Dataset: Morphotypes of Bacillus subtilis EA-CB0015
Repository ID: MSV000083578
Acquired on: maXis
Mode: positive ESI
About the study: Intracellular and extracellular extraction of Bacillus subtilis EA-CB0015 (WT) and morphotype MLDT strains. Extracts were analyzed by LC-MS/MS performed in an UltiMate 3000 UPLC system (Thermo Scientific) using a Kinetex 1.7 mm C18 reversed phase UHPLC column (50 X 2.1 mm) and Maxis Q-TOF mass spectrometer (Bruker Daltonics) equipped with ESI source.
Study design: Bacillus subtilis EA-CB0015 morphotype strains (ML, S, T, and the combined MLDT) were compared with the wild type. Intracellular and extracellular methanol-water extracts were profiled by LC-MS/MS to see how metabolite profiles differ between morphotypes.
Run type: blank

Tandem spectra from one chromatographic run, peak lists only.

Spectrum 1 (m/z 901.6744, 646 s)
m/z	Abundance
103.0182	11
140.0739	10
163.0720	16
164.0345	10
184.1830	10
202.9846	10
226.9453	31
295.1111	10
296.0331	13
305.2493	14
306.2476	14
309.1219	10
310.2614	9
311.2860	12
312.2739	9
337.3109	31
337.9195	12
338.3187	9
412.1658	11
898.6862	10
898.7301	14
901.6727	999

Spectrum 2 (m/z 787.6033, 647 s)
m/z	Abundance
309.2740	6
310.2804	8
785.5072	10
785.5912	9
787.6049	999

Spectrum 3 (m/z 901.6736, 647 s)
m/z	Abundance
110.1053	11
158.9646	11
160.0420	10
176.0609	11
211.0952	10
216.9223	24
218.9096	14
237.1835	12
240.0968	9
245.9945	13
295.2220	20
309.2752	11
312.2990	10
323.1675	13
325.2940	9
337.3068	21
338.3089	38
381.2406	11
427.1603	11
463.2094	10
533.2926	10
901.6744	999

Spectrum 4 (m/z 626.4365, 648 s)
m/z	Abundance
123.0480	209
136.0397	363
181.0870	171
248.1655	305
277.0172	152
293.1306	192
325.1234	145
338.9919	157
355.0661	181
404.1223	246
405.1208	143
474.1379	164
516.2405	999
517.2445	324
518.2833	166
544.0172	141
622.0099	225
623.0272	502
623.5427	155
624.0407	406
624.5110	213
626.4328	183

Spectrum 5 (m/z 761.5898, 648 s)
m/z	Abundance
98.0728	34
101.0715	40
132.9901	38
192.1285	32
195.0038	54
195.0989	36
195.9987	50
249.1267	41
251.1282	33
283.2555	34
309.2740	33
331.2502	39
346.2399	33
357.1458	35
547.2137	33
611.4025	37
635.5391	142
636.5205	88
663.4572	36
758.5729	36
759.5178	51
761.5873	999

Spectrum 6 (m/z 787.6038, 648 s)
m/z	Abundance
310.2745	6
787.6041	999

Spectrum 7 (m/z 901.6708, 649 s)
m/z	Abundance
123.0463	26
137.1326	39
145.0991	22
180.1045	22
180.7980	31
185.0802	24
216.9280	31
218.9193	65
269.2441	24
279.2271	22
295.2578	71
296.2723	23
309.2535	39
309.2854	41
310.2859	26
419.1848	26
455.2209	29
635.5228	65
636.5266	31
787.6074	25
899.6371	30
901.6760	999

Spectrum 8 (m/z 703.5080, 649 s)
m/z	Abundance
635.4044	21
635.5199	999
636.5214	362
637.5214	141
701.4805	216

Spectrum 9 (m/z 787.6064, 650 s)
m/z	Abundance
309.2769	8
310.2749	6
635.5314	7
787.6060	999

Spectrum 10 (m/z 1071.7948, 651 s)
m/z	Abundance
132.9851	12
215.0594	12
221.0806	10
226.9439	10
283.2602	134
283.3050	11
284.2661	80
285.2756	11
307.1516	15
309.2797	179
310.2849	97
333.1164	11
353.3019	10
439.2409	10
479.0872	15
685.0997	11
765.3244	11
829.1983	10
865.6532	16
941.6934	18
1068.5629	10
1071.7932	999

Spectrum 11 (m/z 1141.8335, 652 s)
m/z	Abundance
133.1003	10
205.0478	10
216.9229	12
221.1097	10
226.9511	10
265.1003	10
270.9672	12
301.2202	12
309.0609	13
309.2281	24
309.2791	333
310.2841	94
311.2799	53
354.2993	14
477.2866	11
838.4964	10
941.7036	14
1071.7701	11
1139.3422	13
1141.8348	999

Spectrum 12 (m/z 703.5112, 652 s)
m/z	Abundance
135.0040	55
201.1084	55
205.0457	70
209.1190	59
224.8890	55
263.1219	66
341.0293	59
368.1770	65
420.2180	75
474.9417	58
610.2201	73
635.5232	690
636.5281	494
637.4560	58
637.5339	181
647.5185	60
667.5815	58
672.3726	55
700.4465	71
700.4791	135
701.3713	81
701.4783	999

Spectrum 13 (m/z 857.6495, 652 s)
m/z	Abundance
158.9625	22
195.9620	20
209.0812	23
229.1104	26
250.0088	25
265.1605	31
280.9765	20
365.1192	21
383.1949	23
389.0802	22
441.3272	22
519.2803	32
520.3513	23
542.3648	20
571.0469	29
715.4327	20
787.6013	23
790.5162	22
853.6252	21
857.6490	999

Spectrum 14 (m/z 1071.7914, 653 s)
m/z	Abundance
283.2629	126
284.2678	33
285.2734	9
309.2780	96
310.2799	58
311.2817	11
335.2897	5
941.7090	10
1071.7924	999

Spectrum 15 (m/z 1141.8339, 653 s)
m/z	Abundance
97.0650	11
97.1000	9
133.0883	11
177.1092	11
181.1574	9
193.1948	9
217.1024	10
259.1256	8
263.0980	8
268.2902	8
292.2745	9
309.2787	230
310.2821	81
311.2874	21
353.3012	12
354.3157	9
868.6445	9
942.7076	8
1071.7743	7
1072.8193	13
1074.7844	7
1141.8326	999

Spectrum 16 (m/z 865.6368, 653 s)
m/z	Abundance
169.0451	18
180.0773	25
211.0940	18
216.9261	19
226.9585	22
243.0798	53
246.0334	17
302.9948	18
305.2448	20
326.1119	18
327.2008	17
331.3291	17
451.4500	30
477.4723	50
479.4766	18
581.8040	24
623.5609	22
689.5576	17
799.0551	18
863.5964	21
863.6470	62
865.6389	999

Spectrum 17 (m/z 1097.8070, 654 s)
m/z	Abundance
226.9550	8
265.2495	5
283.2632	8
284.2719	5
291.2565	5
309.2771	176
310.2487	16
310.2834	78
311.2848	18
335.2936	5
353.3054	6
354.3064	12
538.9462	5
1028.7844	6
1093.8604	12
1097.8052	999

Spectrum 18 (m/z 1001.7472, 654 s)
m/z	Abundance
125.0653	11
216.9196	13
217.0407	10
238.2306	12
283.2624	310
284.2657	153
285.2090	10
285.2664	20
309.2881	21
458.3512	11
651.0422	11
865.6270	34
866.6172	11
890.9547	10
941.6963	14
941.7836	10
942.6957	13
943.6978	11
997.7955	9
998.7292	10
999.7999	11
1001.7505	999

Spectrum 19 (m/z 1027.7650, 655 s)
m/z	Abundance
283.2160	7
283.2617	81
284.2662	47
285.2681	6
309.2808	67
310.2802	41
311.2850	8
327.2854	6
1023.7975	8
1024.8298	6
1027.7657	999

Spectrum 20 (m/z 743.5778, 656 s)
m/z	Abundance
97.0234	24
123.0419	36
194.9998	30
215.0247	21
256.9613	25
292.1259	21
309.2762	59
310.2825	27
311.1122	25
349.0034	23
377.1561	22
415.0950	21
453.1713	26
479.1816	24
485.2904	46
500.3236	22
505.2691	26
607.0768	26
741.3600	22
741.4708	54
741.5507	40
743.5790	999

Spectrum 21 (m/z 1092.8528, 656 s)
m/z	Abundance
309.2784	999
310.2809	231
311.2863	20
1092.8470	23

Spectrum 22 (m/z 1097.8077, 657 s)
m/z	Abundance
309.2773	134
310.2815	61
311.2835	14
1027.7656	10
1028.7677	6
1093.8524	5
1097.8080	999

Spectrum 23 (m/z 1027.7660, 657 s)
m/z	Abundance
283.2620	64
284.2652	35
309.2774	57
310.2812	32
311.2793	6
1023.8096	9
1027.7648	999

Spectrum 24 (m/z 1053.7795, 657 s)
m/z	Abundance
283.2303	5
283.2650	31
284.2660	11
309.2790	200
310.2806	122
311.2824	13
353.2962	5
1049.8301	10
1050.8405	10
1051.7440	9
1051.8439	10
1053.7808	999

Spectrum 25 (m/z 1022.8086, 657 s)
m/z	Abundance
133.0866	23
283.2626	999
284.2665	195
309.2782	726
310.2821	154
311.2856	44
353.3011	24
415.3426	22
1022.7947	63

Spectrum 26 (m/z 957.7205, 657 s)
m/z	Abundance
158.9683	8
198.9774	6
226.9603	8
283.2617	130
284.2662	67
285.2706	16
287.2752	5
300.0571	6
307.2608	7
308.9382	6
309.2802	9
336.1375	7
379.9124	6
437.1517	6
451.4686	6
511.2057	5
549.0981	5
558.3282	5
583.5475	6
741.5256	6
954.7840	7
957.7210	999

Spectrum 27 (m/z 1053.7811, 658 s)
m/z	Abundance
309.2788	147
310.2812	66
311.2834	15
1053.7814	999

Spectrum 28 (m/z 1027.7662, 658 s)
m/z	Abundance
283.2614	79
284.2669	42
285.2674	7
309.2782	97
310.2845	49
311.2850	5
969.7356	10
1023.8161	9
1024.8060	5
1027.7660	999

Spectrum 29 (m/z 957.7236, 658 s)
m/z	Abundance
135.1063	7
221.1142	5
226.9565	8
247.0633	5
281.2572	5
283.2633	120
284.2637	65
285.2697	7
298.0658	6
306.9411	5
307.2687	6
309.2993	5
311.2951	11
332.9873	7
339.3323	7
415.2014	5
427.2574	6
661.2900	6
701.4857	5
896.0298	6
953.7351	9
957.7231	999

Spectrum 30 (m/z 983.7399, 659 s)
m/z	Abundance
283.2632	100
284.2636	35
285.2679	7
309.2803	72
310.2820	34
979.7808	8
980.6936	7
980.7916	15
981.6944	6
981.8033	8
983.7388	999

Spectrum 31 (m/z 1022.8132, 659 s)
m/z	Abundance
283.2619	999
284.2120	26
284.2646	181
309.2806	834
310.2808	155
311.2871	39
327.2856	28
335.2938	21
353.2985	44
1022.8034	29

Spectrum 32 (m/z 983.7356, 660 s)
m/z	Abundance
283.2630	52
284.2657	33
309.2769	43
310.2797	25
979.7798	5
980.7805	6
983.7372	999

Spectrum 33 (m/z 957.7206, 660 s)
m/z	Abundance
175.0464	28
203.0610	18
243.9564	19
281.1270	19
283.2615	174
284.2679	82
285.2617	18
294.1450	17
303.1917	21
307.2754	27
309.2871	50
372.1846	17
375.9219	17
435.0377	17
507.2554	18
754.4607	17
957.7225	999

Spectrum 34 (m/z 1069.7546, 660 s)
m/z	Abundance
175.0377	17
223.0945	18
234.9891	20
259.0915	21
275.1334	18
283.2316	20
307.2589	24
309.2781	58
310.2757	20
368.1684	17
379.1093	16
459.0135	16
482.1750	16
553.2391	16
573.1809	21
661.0616	16
770.5133	18
1033.7467	16
1065.7432	21
1069.7539	999

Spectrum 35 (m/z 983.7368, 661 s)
m/z	Abundance
283.2617	42
284.2669	26
309.2777	36
310.2803	21
979.7859	6
983.7377	999

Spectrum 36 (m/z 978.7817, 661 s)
m/z	Abundance
283.2620	999
284.2659	208
309.2784	918
310.2805	192
311.2866	37
335.2999	23
353.3041	33
978.7820	66

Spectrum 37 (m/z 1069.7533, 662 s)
m/z	Abundance
103.0166	44
133.0905	40
190.9770	44
283.2549	53
297.0101	40
307.2646	101
310.2972	43
485.0272	34
489.2227	35
503.2590	46
709.1565	36
767.5451	35
1069.7526	999

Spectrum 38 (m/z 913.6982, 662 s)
m/z	Abundance
283.2628	52
284.2658	49
285.2699	7
343.2250	5
913.6970	999

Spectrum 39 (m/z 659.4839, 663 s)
m/z	Abundance
293.1121	22
301.2112	31
302.2109	20
375.2447	25
591.3718	24
591.4962	999
592.5001	358
593.5081	57
657.4542	196

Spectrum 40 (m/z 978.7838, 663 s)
m/z	Abundance
283.2615	999
284.2664	204
285.2726	26
309.2786	982
310.2822	163
311.2929	35
353.3020	35
978.7749	69

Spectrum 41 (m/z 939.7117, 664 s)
m/z	Abundance
283.2627	33
284.2658	26
285.2738	5
309.2784	35
310.2817	23
311.2842	6
936.7634	5
939.7146	999

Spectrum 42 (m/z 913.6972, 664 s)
m/z	Abundance
158.9743	9
201.0323	10
237.0074	11
283.2620	90
284.2640	85
285.2765	13
289.0181	9
309.2822	16
344.9969	9
586.3276	9
630.4922	8
683.3569	10
911.6758	11
913.6985	999

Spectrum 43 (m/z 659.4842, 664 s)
m/z	Abundance
195.0701	20
209.0738	22
301.2095	66
375.2503	24
591.4962	999
592.4219	24
592.4985	467
593.4512	31
593.5069	97
657.4607	224

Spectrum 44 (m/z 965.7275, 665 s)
m/z	Abundance
283.2660	18
309.2786	93
310.2826	53
311.2878	11
962.7889	11
963.7302	6
963.7778	10
965.7271	999

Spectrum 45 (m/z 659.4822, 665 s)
m/z	Abundance
137.0594	24
228.9576	29
231.0616	31
251.0923	28
281.1234	25
289.1278	36
295.1072	29
301.2126	36
302.2261	27
399.2511	24
437.1032	25
591.4078	70
591.4414	104
591.4978	999
592.5048	345
593.3173	28
593.5090	97
594.5190	27
656.4410	29
657.4551	394

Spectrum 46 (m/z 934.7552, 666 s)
m/z	Abundance
283.2623	999
284.2665	175
285.2687	26
309.2783	837
310.2814	177
353.3062	20
934.7556	75

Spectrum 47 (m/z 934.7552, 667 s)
m/z	Abundance
283.2621	999
284.2667	215
309.2782	837
310.2805	177
415.3430	20
934.7463	60

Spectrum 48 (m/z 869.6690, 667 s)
m/z	Abundance
233.0458	6
283.2632	53
284.2711	31
285.2705	7
867.6166	6
869.6675	999

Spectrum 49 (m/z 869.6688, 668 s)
m/z	Abundance
175.0401	9
226.9518	5
251.0167	5
283.2616	53
284.2666	24
285.2694	10
869.6684	999

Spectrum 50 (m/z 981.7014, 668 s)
m/z	Abundance
107.0609	7
141.1326	6
152.1146	6
156.9878	6
158.9631	8
178.9038	5
216.9706	5
226.9486	15
283.2617	36
309.2824	45
311.2869	8
323.1126	5
643.5242	5
978.7445	9
981.7004	999

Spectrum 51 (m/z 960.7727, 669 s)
m/z	Abundance
309.2783	999
310.2817	209
311.2862	28
353.3047	25
960.7733	59

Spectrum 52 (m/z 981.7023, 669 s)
m/z	Abundance
158.9617	7
226.9511	60
231.2274	7
283.1097	6
283.2636	29
284.2627	15
291.2165	5
294.9340	6
307.2647	7
309.2753	38
310.2754	12
337.3030	15
348.8574	5
358.0914	5
503.2596	6
635.9388	5
896.6923	8
915.7064	5
922.7104	8
981.7032	999

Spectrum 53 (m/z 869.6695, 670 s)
m/z	Abundance
118.9741	24
133.0869	19
138.0278	20
176.0316	25
185.0284	25
193.0490	20
201.0485	18
205.1047	21
207.0977	21
210.0475	22
226.9534	22
227.2099	19
269.1346	36
284.2616	22
285.2661	21
309.2792	32
427.2025	18
465.2221	23
474.1533	20
514.3083	22
643.5326	18
869.6696	999

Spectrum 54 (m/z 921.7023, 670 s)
m/z	Abundance
283.2656	13
309.2783	63
310.2837	30
918.7639	8
919.7676	7
921.7018	999

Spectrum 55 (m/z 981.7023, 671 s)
m/z	Abundance
149.1324	19
197.0780	17
213.0431	17
226.9524	71
237.2189	17
245.1175	20
283.2667	32
291.2625	17
298.0401	20
301.9884	20
307.2635	47
309.2850	55
337.3025	66
362.0273	16
363.1795	16
424.9535	21
445.1872	16
895.6849	31
921.7001	59
922.7012	27
923.7239	19
981.7012	999

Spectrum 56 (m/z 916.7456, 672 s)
m/z	Abundance
309.2784	999
310.2815	213
311.2840	24
916.7462	42

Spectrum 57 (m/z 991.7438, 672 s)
m/z	Abundance
289.2536	6
295.1590	6
307.2640	67
308.2656	37
309.2789	88
310.2793	23
311.2879	7
319.2977	7
335.2739	9
337.3056	55
338.3120	27
351.1458	7
921.7024	277
922.5974	9
922.7054	150
923.7130	37
924.7183	6
987.8092	15
988.8021	17
989.6865	6
989.8094	15
991.7429	999

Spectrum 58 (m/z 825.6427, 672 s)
m/z	Abundance
103.0183	7
123.0387	5
175.1266	6
198.9735	6
202.0820	5
223.0606	6
283.2632	16
284.1994	6
284.2661	6
293.1382	6
299.1201	5
379.1511	8
386.9599	6
410.9824	6
519.2571	6
591.4981	19
592.5095	7
691.5602	11
693.5597	10
823.6062	6
823.9552	6
825.6422	999

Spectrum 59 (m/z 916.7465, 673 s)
m/z	Abundance
309.2782	999
310.2818	213
311.2859	27
916.7461	37

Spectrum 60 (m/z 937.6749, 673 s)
m/z	Abundance
283.2677	32
284.2653	9
309.2815	28
591.4909	5
937.6761	999

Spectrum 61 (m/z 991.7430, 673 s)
m/z	Abundance
307.2596	80
308.2659	63
309.2783	72
310.2803	29
337.3124	56
338.3144	40
339.3171	18
921.6019	25
921.6985	507
922.7060	256
923.7001	96
924.7150	21
987.8037	19
988.8274	14
991.7438	999

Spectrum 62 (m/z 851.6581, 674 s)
m/z	Abundance
283.2627	9
284.2692	7
309.2794	10
310.2807	5
851.6591	999

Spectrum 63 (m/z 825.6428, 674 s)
m/z	Abundance
162.9995	12
190.0554	14
197.0769	12
198.9698	21
231.1245	13
283.2625	37
288.1575	12
306.1102	11
383.1367	12
435.1378	11
466.2464	13
591.4948	34
592.5079	22
683.0032	10
693.5176	10
791.5460	12
825.6448	999
